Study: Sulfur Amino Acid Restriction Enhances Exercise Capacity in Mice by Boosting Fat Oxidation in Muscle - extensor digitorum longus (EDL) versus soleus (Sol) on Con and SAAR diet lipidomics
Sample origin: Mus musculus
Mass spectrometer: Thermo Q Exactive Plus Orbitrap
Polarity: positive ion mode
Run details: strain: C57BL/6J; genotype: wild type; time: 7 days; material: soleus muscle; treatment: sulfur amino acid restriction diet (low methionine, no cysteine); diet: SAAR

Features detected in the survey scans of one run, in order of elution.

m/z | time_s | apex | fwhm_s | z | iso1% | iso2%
383.291 | 655 | 2.2e5 | 11 | - | - | -
360.292 | 655 | 2.0e5 | 13 | - | - | -
371.315 | 655 | 1.9e5 | 10 | - | - | -
435.307 | 655 | 1.8e5 | 7 | - | - | -
524.467 | 655 | 1.7e5 | 22 | - | - | -
315.231 | 656 | 1.2e6 | 8 | 1 | 22 | -
964.614 | 658 | 1.5e6 | 8 | 1 | 58 | -
640.535 | 658 | 9.3e5 | 11 | 1 | 36 | -
457.286 | 658 | 6.2e5 | 10 | 1 | 34 | -
526.483 | 658 | 5.2e5 | 20 | 1 | 41 | -
969.569 | 658 | 4.1e5 | 8 | 1 | 74 | -
273.257 | 658 | 3.5e5 | 11 | - | - | -
305.247 | 658 | 2.7e5 | 48 | - | - | -
457.367 | 658 | 2.5e5 | 66 | - | - | -
440.446 | 658 | 2.5e5 | 13 | 1 | 33 | -
423.419 | 659 | 7.9e5 | 11 | 1 | 25 | -
402.321 | 659 | 2.9e5 | 11 | - | - | -
980.609 | 659 | 2.7e5 | 17 | 1 | 56 | -
544.391 | 659 | 2.6e5 | 8 | 1 | 34 | -
971.585 | 661 | 1.7e5 | 10 | 1 | 60 | -
407.388 | 665 | 8.2e5 | 10 | 1 | 24 | -
312.325 | 665 | 5.1e5 | 8 | 1 | 18 | -
557.209 | 665 | 2.1e5 | 10 | - | - | -
424.414 | 665 | 2.1e5 | 11 | - | - | -
810.491 | 666 | 4.7e5 | 10 | 1 | 49 | 28
510.488 | 666 | 4.1e5 | 31 | - | - | -
329.247 | 666 | 3.2e5 | 11 | - | - | -
628.449 | 666 | 2.9e5 | 10 | - | - | -
452.446 | 666 | 2.3e5 | 11 | - | - | -
333.315 | 666 | 1.9e5 | 82 | - | - | -
616.448 | 668 | 1.0e6 | 8 | 1 | 39 | 10
596.509 | 668 | 9.5e5 | 10 | 1 | 31 | -
630.464 | 668 | 4.0e5 | 8 | 1 | 38 | -
602.433 | 668 | 3.7e5 | 8 | 1 | 44 | -
551.326 | 668 | 2.3e5 | 8 | 1 | 37 | -
386.326 | 668 | 1.8e5 | 10 | - | - | -
433.284 | 669 | 1.1e6 | 10 | 1 | 27 | -
555.889 | 669 | 6.8e5 | 28 | 1 | 19 | -
331.299 | 669 | 4.1e5 | 78 | 1 | 30 | -
386.379 | 669 | 3.8e5 | 11 | 1 | 22 | -
421.440 | 669 | 2.9e5 | 11 | - | - | -
376.318 | 669 | 2.9e5 | 8 | - | - | -
430.352 | 669 | 2.8e5 | 10 | - | - | -
528.498 | 669 | 2.2e5 | 17 | 1 | 34 | -
319.299 | 670 | 4.8e5 | 13 | 1 | 25 | -
358.307 | 670 | 4.7e5 | 8 | 1 | 22 | -
468.382 | 670 | 2.7e5 | 8 | 1 | 43 | -
341.283 | 670 | 2.6e5 | 61 | - | - | -
326.341 | 670 | 1.8e5 | 8 | - | - | -
572.357 | 672 | 5.2e5 | 35 | - | - | -
505.461 | 672 | 3.7e5 | 17 | 1 | 36 | -
379.356 | 672 | 2.5e5 | 103 | - | - | -
592.566 | 672 | 1.9e5 | 28 | - | - | -
379.237 | 673 | 1.4e6 | 8 | 1 | 23 | -
378.229 | 673 | 2.7e5 | 8 | - | - | -
437.446 | 673 | 2.0e5 | 6 | - | - | -
402.336 | 675 | 2.3e5 | 10 | - | - | -
670.459 | 675 | 1.9e5 | 31 | - | - | -
435.419 | 676 | 1.6e6 | 10 | 1 | 31 | -
552.483 | 677 | 7.8e5 | 11 | 1 | 30 | -
311.294 | 677 | 3.8e5 | 35 | - | - | -
644.443 | 677 | 1.7e5 | 33 | 1 | 49 | -
571.354 | 679 | 1.4e6 | 35 | - | - | -
776.231 | 679 | 1.1e6 | 9 | 1 | 67 | 51
409.403 | 679 | 4.1e5 | 17 | 1 | 31 | -
426.430 | 679 | 1.8e5 | 11 | - | - | -
459.430 | 680 | 9.6e5 | 9 | 1 | 32 | -
524.540 | 680 | 7.7e5 | 9 | 1 | 36 | -
382.307 | 680 | 7.2e5 | 7 | 1 | 21 | -
536.540 | 680 | 7.1e5 | 10 | 1 | 31 | -
489.427 | 680 | 5.9e5 | 10 | 1 | 31 | -
343.299 | 680 | 4.1e5 | 100 | - | - | -
405.383 | 680 | 3.9e5 | 9 | 1 | 33 | -
719.644 | 680 | 2.8e5 | 9 | 1 | 55 | -
566.550 | 680 | 2.6e5 | 11 | - | - | -
606.581 | 680 | 2.0e5 | 16 | - | - | -
512.503 | 680 | 2.0e5 | 9 | - | - | -
484.472 | 680 | 1.9e5 | 11 | - | - | -
433.415 | 682 | 1.2e6 | 9 | 1 | 28 | -
459.417 | 682 | 9.5e5 | 10 | 1 | 29 | -
482.493 | 682 | 5.6e5 | 9 | 1 | 35 | -
461.446 | 682 | 5.3e5 | 9 | 1 | 35 | -
510.524 | 682 | 4.8e5 | 10 | 1 | 37 | -
658.459 | 682 | 4.2e5 | 33 | 1 | 45 | -
467.445 | 682 | 4.0e5 | 10 | 1 | 30 | -
324.325 | 682 | 1.9e5 | 10 | - | - | -
594.581 | 683 | 8.9e5 | 14 | 1 | 41 | 9
642.210 | 683 | 5.5e5 | 8 | 1 | 43 | 30
580.566 | 683 | 3.5e5 | 16 | 1 | 42 | -
608.597 | 683 | 3.4e5 | 13 | 1 | 37 | -
298.310 | 685 | 1.3e6 | 8 | 1 | 17 | -
524.503 | 685 | 1.1e6 | 14 | 1 | 33 | -
507.477 | 685 | 1.0e6 | 16 | 1 | 39 | -
469.272 | 685 | 1.8e5 | 7 | - | - | -
372.325 | 686 | 2.7e5 | 8 | - | - | -
453.466 | 686 | 2.2e5 | 10 | - | - | -
326.341 | 686 | 2.1e5 | 10 | - | - | -
594.545 | 686 | 1.7e5 | 21 | - | - | -
450.357 | 687 | 6.7e5 | 13 | 1 | 40 | -
429.239 | 687 | 6.7e5 | 10 | 1 | 26 | -
449.337 | 687 | 3.5e5 | 13 | - | - | -
640.613 | 687 | 2.2e5 | 13 | 1 | 60 | -
391.530 | 687 | 2.1e5 | 6 | - | - | -
520.435 | 687 | 1.9e5 | 11 | - | - | -
492.404 | 689 | 1.7e6 | 11 | 1 | 34 | 7
508.457 | 689 | 6.1e5 | 11 | 1 | 24 | 12
261.148 | 689 | 3.5e5 | 10 | - | - | -
480.368 | 689 | 2.5e5 | 13 | - | - | -
980.608 | 689 | 2.4e5 | 10 | 1 | 71 | -
495.268 | 689 | 2.3e5 | 10 | - | - | -
400.341 | 689 | 2.2e5 | 11 | - | - | -
408.325 | 690 | 9.5e5 | 10 | 1 | 37 | -
495.430 | 690 | 3.8e5 | 11 | 1 | 41 | -
536.394 | 690 | 2.2e5 | 13 | - | - | -
357.299 | 690 | 2.0e5 | 11 | - | - | -
994.588 | 690 | 1.9e5 | 10 | 1 | 62 | -
444.368 | 692 | 3.6e5 | 14 | - | - | -
256.263 | 692 | 2.3e5 | 11 | - | - | -
391.037 | 692 | 2.2e5 | 11 | - | - | -
522.378 | 692 | 1.9e5 | 11 | - | - | -
336.311 | 692 | 1.9e5 | 8 | - | - | -
783.573 | 693 | 4.2e5 | 9 | 1 | 42 | -
950.634 | 693 | 3.7e5 | 14 | 1 | 58 | 19
393.296 | 694 | 8.1e5 | 10 | 1 | 23 | -
470.420 | 694 | 5.5e5 | 9 | 1 | 25 | -
259.190 | 694 | 3.6e5 | 9 | - | - | -
416.372 | 694 | 3.1e5 | 9 | - | - | -
458.420 | 694 | 2.2e5 | 10 | - | - | -
444.404 | 694 | 1.9e5 | 9 | - | - | -
312.325 | 697 | 1.7e6 | 16 | 1 | 22 | -
374.326 | 697 | 2.7e5 | 10 | - | - | -
581.146 | 697 | 2.2e5 | 9 | - | - | -
582.545 | 699 | 3.4e5 | 27 | 1 | 38 | -
320.175 | 700 | 4.0e5 | 10 | 1 | 22 | -
360.168 | 700 | 3.1e5 | 10 | - | - | -
464.430 | 702 | 4.6e5 | 11 | 1 | 27 | -
447.404 | 702 | 1.9e5 | 10 | - | - | -
616.613 | 703 | 3.8e5 | 10 | 1 | 44 | -
519.513 | 703 | 3.4e5 | 10 | 1 | 42 | -
658.292 | 703 | 1.8e5 | 10 | - | - | -
575.305 | 704 | 5.7e5 | 10 | 1 | 38 | 35
662.409 | 704 | 2.7e5 | 9 | 1 | 45 | 28
386.341 | 706 | 2.3e5 | 14 | - | - | -
381.314 | 707 | 2.4e5 | 10 | 1 | 40 | -
352.357 | 707 | 2.0e5 | 10 | - | - | -
542.477 | 709 | 3.8e5 | 16 | 1 | 39 | -
874.566 | 710 | 4.4e5 | 11 | 1 | 54 | -
552.534 | 712 | 3.6e5 | 34 | 1 | 42 | -
361.345 | 712 | 2.9e5 | 42 | - | - | -
453.429 | 712 | 2.6e5 | 11 | - | - | -
463.367 | 712 | 2.0e5 | 10 | - | - | -
698.661 | 713 | 1.3e6 | 14 | 1 | 28 | -
875.212 | 713 | 1.3e6 | 8 | 1 | 41 | 10
479.243 | 713 | 1.0e6 | 14 | 1 | 25 | 12
383.399 | 713 | 8.1e5 | 10 | 1 | 28 | -
750.599 | 713 | 6.0e5 | 14 | 1 | 39 | -
477.383 | 713 | 5.7e5 | 10 | - | - | -
379.320 | 713 | 4.1e5 | 8 | 1 | 28 | -
494.565 | 713 | 4.0e5 | 10 | 1 | 36 | -
303.304 | 713 | 4.0e5 | 10 | - | - | -
417.372 | 713 | 3.7e5 | 76 | - | - | -
268.263 | 713 | 2.4e5 | 10 | - | - | -
873.217 | 713 | 2.1e5 | 8 | - | - | -
552.196 | 713 | 1.8e5 | 8 | - | - | -
535.508 | 713 | 1.8e5 | 27 | - | - | -
437.446 | 714 | 8.1e5 | 10 | 1 | 24 | -
374.341 | 714 | 8.0e5 | 8 | 1 | 22 | -
473.317 | 714 | 4.1e5 | 10 | 1 | 29 | -
672.402 | 714 | 2.6e5 | 13 | 1 | 41 | -
489.356 | 714 | 2.5e5 | 10 | - | - | -
489.383 | 714 | 1.9e5 | 10 | - | - | -
614.597 | 716 | 6.4e5 | 13 | 1 | 50 | -
560.422 | 716 | 2.4e5 | 7 | - | - | -
420.404 | 716 | 2.2e5 | 8 | - | - | -
996.640 | 716 | 1.7e5 | 8 | 1 | 55 | -
530.493 | 716 | 1.7e5 | 20 | - | - | -
489.312 | 717 | 3.7e5 | 10 | 1 | 46 | -
254.018 | 717 | 2.4e5 | 11 | - | - | -
576.417 | 717 | 1.7e5 | 6 | - | - | -
469.119 | 719 | 2.6e5 | 10 | - | - | -
367.356 | 720 | 5.2e5 | 51 | - | - | -
381.372 | 720 | 4.0e5 | 42 | - | - | -
252.021 | 720 | 4.0e5 | 13 | - | - | -
427.356 | 720 | 3.2e5 | 104 | - | - | -
419.387 | 720 | 2.7e5 | 80 | - | - | -
658.292 | 720 | 2.6e5 | 7 | - | - | -
564.534 | 720 | 2.4e5 | 14 | - | - | -
404.315 | 720 | 2.2e5 | 8 | - | - | -
471.116 | 720 | 1.8e5 | 8 | - | - | -
676.303 | 720 | 1.8e5 | 6 | - | - | -
418.258 | 721 | 1.5e6 | 31 | 1 | 24 | -
950.635 | 721 | 9.9e5 | 10 | 1 | 56 | 24
449.323 | 721 | 9.8e5 | 7 | 1 | 21 | -
376.297 | 721 | 8.2e5 | 10 | - | - | -
329.242 | 721 | 7.9e5 | 14 | - | - | -
444.368 | 721 | 6.9e5 | 10 | 1 | 21 | -
531.280 | 721 | 6.4e5 | 10 | 1 | 32 | -
471.214 | 721 | 5.9e5 | 11 | 1 | 28 | -
513.270 | 721 | 5.7e5 | 11 | 1 | 28 | -
359.204 | 721 | 5.3e5 | 99 | - | - | -
517.459 | 721 | 4.3e5 | 8 | - | - | -
568.529 | 721 | 4.1e5 | 15 | 1 | 42 | -
345.314 | 721 | 3.8e5 | 88 | - | - | -
259.169 | 721 | 3.7e5 | 14 | - | - | -
718.617 | 721 | 3.6e5 | 18 | - | - | -
484.377 | 721 | 3.2e5 | 13 | - | - | -
405.372 | 721 | 2.8e5 | 78 | - | - | -
332.156 | 721 | 2.8e5 | 8 | - | - | -
803.542 | 721 | 2.8e5 | 13 | - | - | -
698.285 | 721 | 2.8e5 | 6 | - | - | -
336.287 | 721 | 2.8e5 | 6 | - | - | -
445.328 | 721 | 2.7e5 | 7 | - | - | -
548.307 | 721 | 2.6e5 | 11 | - | - | -
491.101 | 721 | 2.2e5 | 6 | - | - | -
269.099 | 721 | 2.2e5 | 14 | - | - | -
388.320 | 721 | 2.2e5 | 7 | - | - | -
360.541 | 721 | 2.0e5 | 6 | - | - | -
403.356 | 721 | 2.0e5 | 79 | - | - | -
405.333 | 721 | 1.9e5 | 12 | - | - | -
437.339 | 721 | 1.9e5 | 11 | - | - | -
489.427 | 721 | 1.9e5 | 8 | - | - | -
677.357 | 721 | 1.8e5 | 10 | - | - | -
969.569 | 723 | 1.6e6 | 8 | 1 | 61 | 19
423.213 | 723 | 1.6e6 | 11 | 1 | 22 | -
553.262 | 723 | 1.5e6 | 8 | 1 | 28 | 10
483.271 | 723 | 1.1e6 | 12 | 1 | 15 | -
421.328 | 723 | 9.8e5 | 8 | 1 | 23 | -
393.297 | 723 | 9.4e5 | 14 | 1 | 24 | 20
363.156 | 723 | 8.8e5 | 11 | 1 | 19 | -
707.605 | 723 | 8.0e5 | 10 | 1 | 58 | -
321.239 | 723 | 5.4e5 | 11 | - | - | -
363.286 | 723 | 4.8e5 | 8 | - | - | -
266.172 | 723 | 4.5e5 | 11 | - | - | -
955.590 | 723 | 4.4e5 | 8 | 1 | 53 | -
762.128 | 723 | 4.2e5 | 12 | 1 | 41 | -
465.369 | 723 | 3.9e5 | 11 | - | - | -
358.308 | 723 | 3.8e5 | 10 | - | - | -
467.204 | 723 | 3.8e5 | 8 | - | - | -
751.631 | 723 | 3.3e5 | 10 | 1 | 62 | -
381.167 | 723 | 3.2e5 | 79 | - | - | -
553.389 | 723 | 2.9e5 | 11 | - | - | -
721.584 | 723 | 2.7e5 | 13 | - | - | -
479.349 | 723 | 2.7e5 | 10 | - | - | -
309.203 | 723 | 2.6e5 | 11 | - | - | -
465.318 | 723 | 2.6e5 | 6 | - | - | -
477.333 | 723 | 2.5e5 | 8 | - | - | -
467.349 | 723 | 2.5e5 | 8 | - | - | -
481.364 | 723 | 2.3e5 | 10 | - | - | -
339.141 | 723 | 2.2e5 | 14 | - | - | -
423.177 | 723 | 2.2e5 | 11 | - | - | -
506.360 | 723 | 2.2e5 | 6 | - | - | -
605.511 | 723 | 2.0e5 | 11 | - | - | -
389.340 | 723 | 2.0e5 | 85 | - | - | -
461.338 | 723 | 1.9e5 | 10 | - | - | -
587.500 | 723 | 1.9e5 | 14 | - | - | -
647.570 | 723 | 1.9e5 | 15 | - | - | -
379.296 | 723 | 1.8e5 | 8 | - | - | -
416.373 | 723 | 1.8e5 | 10 | - | - | -
573.485 | 723 | 1.7e5 | 8 | - | - | -
850.250 | 724 | 9.7e5 | 10 | 1 | 77 | 55
822.186 | 724 | 9.2e5 | 11 | 1 | 35 | -
463.354 | 724 | 7.4e5 | 11 | 1 | 35 | -
359.330 | 724 | 6.3e5 | 55 | - | - | -
407.312 | 724 | 5.9e5 | 11 | 1 | 25 | -
460.363 | 724 | 4.8e5 | 11 | - | - | -
332.292 | 724 | 4.8e5 | 8 | - | - | -
739.574 | 724 | 4.4e5 | 10 | 1 | 48 | -
439.356 | 724 | 4.3e5 | 21 | - | - | -
377.301 | 724 | 4.0e5 | 11 | - | - | -
521.075 | 724 | 3.9e5 | 7 | - | - | -
451.339 | 724 | 3.4e5 | 8 | - | - | -
433.292 | 724 | 3.4e5 | 11 | - | - | -
463.136 | 724 | 3.3e5 | 8 | - | - | -
451.354 | 724 | 3.0e5 | 11 | - | - | -
304.260 | 724 | 2.9e5 | 10 | - | - | -
397.307 | 724 | 2.8e5 | 10 | - | - | -
523.072 | 724 | 2.7e5 | 8 | - | - | -
449.337 | 724 | 2.6e5 | 10 | - | - | -
575.501 | 724 | 2.6e5 | 11 | - | - | -
517.255 | 724 | 2.4e5 | 11 | - | - | -
487.448 | 724 | 2.2e5 | 7 | - | - | -
739.594 | 724 | 1.9e5 | 15 | 1 | 67 | -
453.370 | 724 | 1.9e5 | 7 | - | - | -
419.349 | 724 | 1.9e5 | 12 | - | - | -
447.344 | 724 | 1.8e5 | 14 | - | - | -
461.289 | 724 | 1.8e5 | 18 | - | - | -
467.385 | 724 | 1.7e5 | 11 | - | - | -
463.340 | 724 | 1.7e5 | 10 | - | - | -
585.240 | 726 | 1.5e6 | 10 | 1 | 24 | -
499.093 | 726 | 1.1e6 | 8 | 1 | 26 | 61
466.258 | 726 | 7.3e5 | 14 | 1 | 36 | -
357.314 | 726 | 6.7e5 | 89 | 1 | 30 | -
590.195 | 726 | 5.6e5 | 8 | - | - | -
465.466 | 726 | 5.1e5 | 11 | 1 | 36 | -
355.299 | 726 | 4.6e5 | 88 | 1 | 23 | -
385.245 | 726 | 4.5e5 | 10 | - | - | -
512.300 | 726 | 4.2e5 | 15 | - | - | -
526.316 | 726 | 4.1e5 | 15 | 1 | 37 | -
482.493 | 726 | 4.0e5 | 11 | - | - | -
678.298 | 726 | 3.7e5 | 7 | - | - | -
433.365 | 726 | 3.4e5 | 11 | - | - | -
293.208 | 726 | 3.3e5 | 12 | - | - | -
435.344 | 726 | 2.8e5 | 11 | - | - | -
531.271 | 726 | 2.3e5 | 11 | - | - | -
355.320 | 726 | 2.3e5 | 14 | - | - | -
339.325 | 726 | 2.3e5 | 28 | - | - | -
691.314 | 726 | 2.2e5 | 8 | - | - | -
391.227 | 726 | 2.1e5 | 6 | - | - | -
415.356 | 726 | 2.0e5 | 93 | - | - | -
428.373 | 726 | 1.9e5 | 20 | - | - | -
546.284 | 726 | 1.9e5 | 17 | - | - | -
343.295 | 726 | 1.8e5 | 11 | - | - | -
458.180 | 726 | 1.7e5 | 15 | - | - | -
478.316 | 727 | 1.4e6 | 17 | 1 | 27 | -
717.613 | 727 | 7.0e5 | 17 | - | - | -
447.380 | 727 | 4.2e5 | 11 | - | - | -
441.224 | 727 | 3.9e5 | 175 | 1 | 29 | -
418.222 | 727 | 3.7e5 | 14 | - | - | -
326.341 | 727 | 3.5e5 | 8 | - | - | -
570.545 | 727 | 3.3e5 | 11 | 1 | 37 | -
541.386 | 727 | 2.5e5 | 6 | - | - | -
386.272 | 727 | 2.3e5 | 8 | - | - | -
437.272 | 727 | 2.2e5 | 20 | - | - | -
454.108 | 727 | 2.1e5 | 7 | - | - | -
502.094 | 727 | 2.1e5 | 7 | - | - | -
463.450 | 727 | 1.8e5 | 17 | - | - | -
441.372 | 728 | 1.5e6 | 49 | 1 | 29 | -
365.302 | 728 | 5.2e5 | 15 | 1 | 29 | -
533.884 | 728 | 2.6e5 | 17 | - | - | -
441.297 | 728 | 2.4e5 | 39 | - | - | -
625.586 | 728 | 2.1e5 | 25 | - | - | -
501.393 | 728 | 2.0e5 | 7 | - | - | -
639.437 | 728 | 1.7e5 | 7 | - | - | -
783.671 | 730 | 8.5e5 | 108 | 1 | 55 | 15
797.687 | 730 | 5.9e5 | 22 | 1 | 52 | 15
449.435 | 730 | 4.6e5 | 13 | 1 | 37 | -
655.375 | 730 | 2.0e5 | 10 | - | - | -
623.386 | 731 | 3.1e5 | 8 | 1 | 41 | -
660.609 | 731 | 3.1e5 | 7 | - | - | -
466.461 | 731 | 2.5e5 | 10 | - | - | -
724.728 | 733 | 6.4e5 | 10 | 1 | 47 | 15
716.228 | 733 | 4.2e5 | 10 | 1 | 57 | 44
365.105 | 733 | 3.2e5 | 175 | - | - | -
695.677 | 733 | 2.4e5 | 8 | - | - | -
736.728 | 733 | 2.4e5 | 11 | 1 | 56 | -
738.745 | 733 | 2.3e5 | 10 | 1 | 56 | -
676.303 | 733 | 2.2e5 | 11 | - | - | -
494.493 | 733 | 2.1e5 | 13 | - | - | -
710.712 | 733 | 2.1e5 | 10 | - | - | -
353.304 | 734 | 3.0e5 | 8 | - | - | -
902.575 | 734 | 2.5e5 | 10 | 1 | 56 | -
496.414 | 734 | 2.0e5 | 8 | - | - | -
459.301 | 734 | 2.0e5 | 8 | - | - | -
486.357 | 735 | 3.0e5 | 10 | 1 | 32 | -
764.543 | 735 | 2.1e5 | 8 | - | - | -
488.394 | 737 | 1.1e6 | 10 | 1 | 29 | -
678.506 | 737 | 3.0e5 | 10 | 1 | 41 | -
354.372 | 737 | 2.9e5 | 8 | - | - | -
458.383 | 737 | 2.8e5 | 11 | - | - | -
327.252 | 737 | 2.7e5 | 8 | - | - | -
547.508 | 737 | 2.7e5 | 15 | - | - | -
414.357 | 737 | 1.7e5 | 15 | - | - | -
702.647 | 738 | 1.2e6 | 13 | 1 | 46 | 13
758.713 | 738 | 1.1e6 | 13 | 1 | 51 | 15
739.645 | 738 | 3.9e5 | 11 | 1 | 49 | -
753.661 | 738 | 2.2e5 | 11 | 1 | 39 | -
910.543 | 738 | 1.8e5 | 11 | - | - | -
715.645 | 740 | 1.3e6 | 10 | 1 | 43 | 11
730.681 | 740 | 1.2e6 | 14 | 1 | 53 | 14
639.581 | 740 | 1.1e6 | 10 | 1 | 58 | 16
674.619 | 740 | 6.1e5 | 10 | 1 | 43 | -
802.703 | 740 | 3.6e5 | 10 | 1 | 53 | -
528.477 | 740 | 3.6e5 | 41 | 1 | 44 | -
492.404 | 740 | 3.5e5 | 62 | - | - | -
518.420 | 740 | 3.0e5 | 16 | 1 | 36 | -
431.387 | 740 | 2.9e5 | 86 | 1 | 35 | -
674.287 | 740 | 2.4e5 | 13 | - | - | -
691.314 | 740 | 1.8e5 | 8 | - | - | -
535.883 | 741 | 8.7e5 | 30 | - | - | -
595.941 | 741 | 5.8e5 | 21 | 1 | 23 | -
453.477 | 741 | 3.4e5 | 8 | 1 | 28 | -
393.336 | 741 | 3.4e5 | 11 | 1 | 31 | -
505.352 | 741 | 3.0e5 | 8 | - | - | -
465.477 | 741 | 2.7e5 | 8 | - | - | -
670.241 | 741 | 2.2e5 | 8 | 1 | 57 | -
442.388 | 741 | 2.0e5 | 14 | - | - | -
439.461 | 741 | 1.8e5 | 8 | - | - | -
477.466 | 742 | 1.3e6 | 11 | 1 | 35 | -
531.474 | 742 | 5.1e5 | 11 | 1 | 38 | -
509.492 | 742 | 4.0e5 | 11 | 1 | 29 | -
414.411 | 742 | 3.3e5 | 13 | 1 | 27 | -
564.571 | 742 | 2.2e5 | 13 | - | - | -
542.493 | 742 | 2.1e5 | 61 | - | - | -
463.377 | 744 | 7.7e5 | 8 | 1 | 25 | 31
605.299 | 744 | 4.0e5 | 8 | 1 | 42 | -
657.993 | 744 | 2.4e5 | 59 | - | - | -
362.305 | 744 | 2.4e5 | 8 | - | - | -
526.519 | 744 | 2.3e5 | 11 | 1 | 47 | -
498.451 | 744 | 2.3e5 | 13 | - | - | -
550.482 | 744 | 1.9e5 | 8 | - | - | -
